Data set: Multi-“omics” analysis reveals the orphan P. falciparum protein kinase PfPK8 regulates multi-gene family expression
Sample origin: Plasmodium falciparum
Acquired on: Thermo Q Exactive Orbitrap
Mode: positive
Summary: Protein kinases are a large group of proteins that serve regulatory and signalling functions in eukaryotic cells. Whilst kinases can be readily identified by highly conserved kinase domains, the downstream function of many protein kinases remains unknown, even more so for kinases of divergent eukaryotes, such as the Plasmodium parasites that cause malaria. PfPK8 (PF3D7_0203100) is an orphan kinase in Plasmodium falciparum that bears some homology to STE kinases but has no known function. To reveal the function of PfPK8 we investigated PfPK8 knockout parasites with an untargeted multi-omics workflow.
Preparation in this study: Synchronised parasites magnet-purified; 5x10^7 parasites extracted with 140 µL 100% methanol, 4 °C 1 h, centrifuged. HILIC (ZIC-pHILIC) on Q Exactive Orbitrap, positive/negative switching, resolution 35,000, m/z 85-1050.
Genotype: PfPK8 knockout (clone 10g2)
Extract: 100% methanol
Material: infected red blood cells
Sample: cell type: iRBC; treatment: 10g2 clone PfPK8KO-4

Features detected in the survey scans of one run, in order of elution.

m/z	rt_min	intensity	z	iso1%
491.158	14.74	2.4e5	-	-
204.087	14.74	1.7e5	-	-
356.087	14.76	5.7e5	-	-
378.069	14.76	4.1e5	-	-
609.091	14.76	3.7e5	-	-
458.080	14.77	9.2e5	-	-
339.109	14.79	6.8e5	-	-
339.143	14.80	1.3e6	-	-
277.230	14.80	8.1e5	-	-
625.114	14.80	3.8e5	-	-
791.154	14.82	6.5e5	-	-
613.296	14.82	5.7e5	-	-
413.791	14.82	4.7e5	-	-
326.047	14.82	4.3e5	-	-
794.166	14.82	2.0e5	-	-
373.253	14.82	1.6e5	-	-
98.984	14.83	1.3e6	-	-
340.237	14.83	2.3e5	-	-
235.172	14.83	1.7e5	-	-
611.103	14.85	1.1e6	1	15
483.150	14.85	7.3e5	-	-
148.589	14.85	6.7e5	-	-
86.096	14.85	6.3e5	-	-
691.175	14.85	6.1e5	-	-
530.091	14.85	5.0e5	-	-
250.188	14.85	3.3e5	-	-
974.218	14.85	1.9e5	-	-
427.106	14.86	6.1e5	-	-
104.107	14.86	6.1e5	-	-
222.029	14.86	5.4e5	-	-
395.161	14.86	5.4e5	-	-
550.206	14.88	9.3e5	-	-
187.081	14.88	4.6e5	-	-
291.500	14.88	3.6e5	-	-
296.172	14.90	8.7e5	-	-
389.121	14.90	7.3e5	-	-
342.069	14.90	5.0e5	-	-
447.123	14.90	2.0e5	-	-
97.028	14.90	1.8e5	-	-
244.154	14.94	2.6e5	-	-
